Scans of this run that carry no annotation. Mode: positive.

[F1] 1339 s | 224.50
- 77.038(13)
- 121.030(14)
- 129.070(13)
- 135.116(15)
- 141.002(15)
- 149.024(100)
- 158.028(24)
- 159.066(18)
- 173.131(14)
- 175.151(15)
- 177.057(18)
- 203.145(19)
- 205.157(81)
- 207.165(22)
- 217.106(21)
- 219.176(37)
- 220.182(34)
- 221.165(15)

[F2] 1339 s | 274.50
- 57.071(6)
- 71.087(3)
- 121.029(4)
- 149.025(100)
- 150.028(10)
- 156.142(2)
- 158.155(7)
- 201.050(3)
- 205.087(7)
- 256.302(5)
- 265.256(2)
- 270.282(40)
- 271.284(11)

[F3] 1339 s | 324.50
- 57.070(7)
- 69.069(8)
- 81.069(8)
- 95.085(12)
- 121.101(8)
- 139.111(8)
- 185.116(22)
- 241.178(15)
- 245.225(8)
- 263.235(19)
- 281.247(100)
- 282.250(24)
- 299.259(15)
- 307.263(26)
- 312.364(18)
- 313.272(75)
- 314.277(19)
- 315.256(13)

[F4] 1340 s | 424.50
- 120.081(74)
- 121.085(12)
- 133.086(11)
- 149.023(17)
- 166.085(100)
- 167.086(12)
- 171.138(55)
- 172.143(8)
- 185.080(9)
- 195.123(24)
- 391.336(10)
- 400.333(9)
- 407.346(11)
- 408.289(30)
- 410.302(10)
- 413.320(11)
- 415.336(9)
- 420.326(9)

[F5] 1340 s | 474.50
- 89.059(26)
- 133.087(50)
- 177.114(19)
- 239.151(88)
- 283.177(100)
- 341.019(31)
- 419.350(20)
- 435.368(37)
- 445.122(26)
- 452.315(25)
- 452.394(38)
- 453.324(17)
- 455.343(18)
- 457.351(28)
- 463.364(19)
- 465.369(20)
- 468.290(56)
- 469.295(34)

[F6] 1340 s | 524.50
- 149.061(45)
- 167.072(29)
- 174.887(23)
- 281.054(64)
- 282.054(21)
- 327.205(40)
- 415.039(17)
- 419.355(84)
- 420.359(21)
- 475.418(100)
- 476.422(44)
- 501.380(16)
- 503.104(18)
- 508.586(18)
- 517.350(48)
- 518.350(17)
- 519.147(18)
- 522.593(35)

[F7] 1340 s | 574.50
- 184.073(13)
- 371.229(16)
- 377.342(16)
- 517.368(14)
- 533.452(12)
- 550.628(100)
- 551.633(52)
- 552.400(25)
- 552.640(14)
- 557.383(15)
- 559.389(14)
- 561.382(39)
- 562.328(14)
- 567.435(19)
- 568.448(12)
- 569.437(71)
- 570.438(37)
- 571.451(15)

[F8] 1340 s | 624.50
- 355.072(69)
- 549.431(44)
- 567.445(97)
- 568.443(50)
- 585.456(84)
- 586.452(48)
- 601.520(82)
- 602.524(39)
- 603.463(58)
- 603.522(43)
- 604.466(43)
- 605.408(37)
- 607.452(38)
- 610.188(100)
- 611.184(66)
- 612.187(56)
- 613.499(40)
- 621.450(36)

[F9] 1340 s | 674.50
- 429.089(9)
- 495.262(31)
- 496.266(9)
- 551.324(27)
- 607.392(37)
- 608.390(17)
- 651.457(42)
- 652.459(22)
- 655.480(9)
- 656.517(12)
- 659.427(92)
- 660.429(45)
- 661.427(27)
- 662.433(11)
- 663.453(100)
- 664.457(55)
- 665.448(29)
- 672.525(29)

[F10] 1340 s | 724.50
- 184.073(72)
- 185.078(9)
- 666.478(3)
- 682.455(10)
- 683.463(3)
- 701.411(7)
- 702.412(3)
- 703.573(100)
- 704.576(59)
- 705.485(4)
- 705.581(22)
- 706.575(10)
- 707.512(3)
- 716.545(6)
- 717.563(7)
- 718.567(3)
- 721.533(4)
- 722.538(3)

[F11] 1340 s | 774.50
- 184.074(68)
- 185.077(10)
- 755.586(6)
- 756.558(34)
- 757.553(16)
- 758.573(21)
- 759.571(16)
- 760.590(100)
- 761.593(57)
- 762.593(17)
- 763.598(6)
- 767.555(12)
- 768.573(19)
- 769.573(13)
- 770.514(6)
- 770.583(7)
- 771.548(8)
- 772.595(7)

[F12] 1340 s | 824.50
- 184.074(32)
- 761.461(9)
- 785.458(6)
- 786.453(4)
- 804.556(14)
- 805.557(9)
- 806.570(100)
- 807.574(65)
- 808.579(25)
- 809.578(8)
- 810.604(31)
- 811.611(19)
- 812.614(12)
- 813.611(6)
- 818.514(5)
- 820.528(48)
- 821.533(25)
- 822.537(15)

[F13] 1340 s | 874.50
- 298.995(31)
- 575.507(53)
- 599.502(77)
- 600.508(34)
- 601.518(87)
- 602.526(40)
- 603.528(52)
- 625.519(29)
- 851.257(29)
- 851.587(34)
- 855.586(25)
- 857.525(45)
- 859.524(28)
- 860.534(26)
- 862.553(26)
- 870.544(34)
- 872.557(28)
- 874.487(100)

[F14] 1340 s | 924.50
- 298.990(18)
- 625.523(51)
- 626.523(25)
- 627.529(55)
- 844.525(22)
- 900.507(38)
- 901.507(89)
- 902.521(42)
- 907.510(43)
- 908.529(30)
- 909.545(34)
- 910.518(23)
- 911.449(26)
- 912.441(25)
- 913.700(18)
- 919.478(30)
- 921.484(22)
- 924.506(100)

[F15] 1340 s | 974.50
- 741.530(31)
- 742.527(54)
- 820.516(64)
- 821.518(34)
- 845.541(47)
- 950.615(38)
- 951.594(56)
- 955.695(30)
- 958.693(32)
- 961.463(100)
- 961.631(45)
- 962.481(52)
- 963.466(52)
- 964.476(81)
- 965.475(90)
- 966.473(52)
- 969.556(42)
- 971.398(34)

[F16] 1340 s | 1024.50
- 741.534(63)
- 742.551(40)
- 820.530(100)
- 821.506(37)
- 1001.522(46)
- 1002.698(79)
- 1003.198(52)
- 1003.467(41)
- 1006.395(53)
- 1006.466(41)
- 1009.331(46)
- 1011.537(70)
- 1013.206(52)
- 1014.770(35)
- 1014.821(47)
- 1020.410(41)
- 1020.633(35)
- 1021.604(44)

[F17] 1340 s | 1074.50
- 741.549(51)
- 742.547(60)
- 820.529(100)
- 844.544(67)
- 961.478(71)
- 1056.649(42)
- 1057.536(50)
- 1057.747(54)
- 1058.362(54)
- 1059.663(71)
- 1060.720(75)
- 1064.288(36)
- 1066.703(64)
- 1067.254(65)
- 1068.663(58)
- 1069.612(75)
- 1069.722(36)
- 1072.301(50)

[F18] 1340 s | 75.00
- 50.015(4)
- 51.023(7)
- 52.033(4)
- 53.003(14)
- 53.039(9)
- 55.056(5)
- 58.066(3)
- 59.050(100)
- 60.046(55)
- 61.032(10)
- 61.043(6)
- 62.041(4)
- 65.040(4)
- 68.050(4)
- 69.046(21)
- 70.066(6)
- 72.043(4)
- 72.084(3)

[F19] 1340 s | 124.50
- 58.066(36)
- 59.049(100)
- 60.045(20)
- 65.039(67)
- 72.080(21)
- 73.063(68)
- 77.040(44)
- 89.057(21)
- 91.053(28)
- 93.050(35)
- 107.070(19)
- 108.079(31)
- 109.012(46)
- 109.077(21)
- 118.085(67)
- 120.081(20)
- 121.028(39)
- 122.096(53)

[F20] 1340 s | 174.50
- 57.070(8)
- 65.039(5)
- 73.065(5)
- 102.093(13)
- 121.027(5)
- 135.112(5)
- 149.024(22)
- 152.143(5)
- 156.082(5)
- 157.084(5)
- 158.098(8)
- 158.155(100)
- 159.156(14)
- 162.123(5)
- 163.042(6)
- 170.096(9)
- 171.102(4)
- 172.101(6)

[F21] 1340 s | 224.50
- 59.048(13)
- 73.063(12)
- 95.084(16)
- 119.084(13)
- 149.024(100)
- 150.026(12)
- 159.069(22)
- 173.082(16)
- 175.144(13)
- 177.054(17)
- 203.148(13)
- 205.160(47)
- 206.175(24)
- 207.165(17)
- 209.096(14)
- 217.107(23)
- 219.176(32)
- 220.184(14)

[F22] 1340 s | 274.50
- 57.071(6)
- 71.085(2)
- 121.028(3)
- 149.024(100)
- 150.027(11)
- 156.138(2)
- 158.154(7)
- 201.048(4)
- 205.087(6)
- 256.301(8)
- 265.256(2)
- 270.280(38)
- 271.285(9)

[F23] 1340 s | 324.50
- 81.070(10)
- 95.086(11)
- 121.101(8)
- 123.116(7)
- 185.118(18)
- 239.238(10)
- 241.181(15)
- 263.238(14)
- 281.249(100)
- 282.251(29)
- 299.257(12)
- 304.302(11)
- 307.265(23)
- 312.361(31)
- 313.276(72)
- 314.278(28)
- 315.252(16)
- 321.292(8)

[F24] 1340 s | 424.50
- 120.082(69)
- 121.084(14)
- 133.090(10)
- 149.026(19)
- 166.088(100)
- 167.090(15)
- 171.139(43)
- 195.124(19)
- 270.256(8)
- 391.343(11)
- 392.349(7)
- 407.342(11)
- 408.289(24)
- 409.300(15)
- 410.290(9)
- 413.319(8)
- 420.326(11)
- 421.346(10)

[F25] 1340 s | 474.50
- 89.061(27)
- 133.088(49)
- 177.114(19)
- 239.151(100)
- 283.179(92)
- 341.018(21)
- 435.365(51)
- 445.125(27)
- 446.116(16)
- 452.317(39)
- 452.401(47)
- 453.318(17)
- 453.388(18)
- 457.348(19)
- 464.362(18)
- 465.375(18)
- 468.290(66)
- 469.304(28)

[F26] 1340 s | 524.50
- 147.066(20)
- 149.062(61)
- 167.072(35)
- 174.887(36)
- 184.075(26)
- 281.055(72)
- 282.055(27)
- 327.204(46)
- 419.356(83)
- 420.358(29)
- 475.418(100)
- 476.422(34)
- 501.385(26)
- 503.107(30)
- 508.583(19)
- 517.353(63)
- 519.141(23)
- 522.586(52)

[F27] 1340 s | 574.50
- 371.227(13)
- 377.339(15)
- 549.435(10)
- 550.626(100)
- 551.629(46)
- 552.398(31)
- 552.633(10)
- 553.425(25)
- 557.359(13)
- 557.438(11)
- 559.366(14)
- 561.377(31)
- 563.417(11)
- 567.313(12)
- 567.436(25)
- 569.433(64)
- 570.438(39)
- 571.432(21)

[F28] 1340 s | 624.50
- 355.071(69)
- 549.427(42)
- 567.440(90)
- 568.441(37)
- 585.451(78)
- 600.502(31)
- 601.517(100)
- 602.521(38)
- 603.466(37)
- 603.531(59)
- 604.454(35)
- 605.402(49)
- 606.425(33)
- 607.438(37)
- 609.465(36)
- 610.186(96)
- 611.189(51)
- 612.178(44)

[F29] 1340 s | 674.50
- 184.072(9)
- 495.266(26)
- 496.271(9)
- 551.325(27)
- 552.327(12)
- 607.390(36)
- 608.392(15)
- 651.460(34)
- 652.462(20)
- 653.466(9)
- 659.428(70)
- 660.432(31)
- 661.423(18)
- 662.418(8)
- 663.452(100)
- 664.456(56)
- 665.453(29)
- 672.523(32)

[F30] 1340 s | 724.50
- 184.074(79)
- 185.078(14)
- 666.488(4)
- 682.462(11)
- 683.464(5)
- 701.413(9)
- 702.416(4)
- 703.578(100)
- 704.583(62)
- 705.491(4)
- 705.587(23)
- 706.590(10)
- 707.557(3)
- 716.553(4)
- 717.569(6)
- 718.536(3)
- 721.531(4)
- 722.533(3)

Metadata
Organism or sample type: Homo sapiens
Instrument: TripleTOF 5600+
Clinical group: NASH without carcinoma
Material: serum
Method: SWATH positive mode
Data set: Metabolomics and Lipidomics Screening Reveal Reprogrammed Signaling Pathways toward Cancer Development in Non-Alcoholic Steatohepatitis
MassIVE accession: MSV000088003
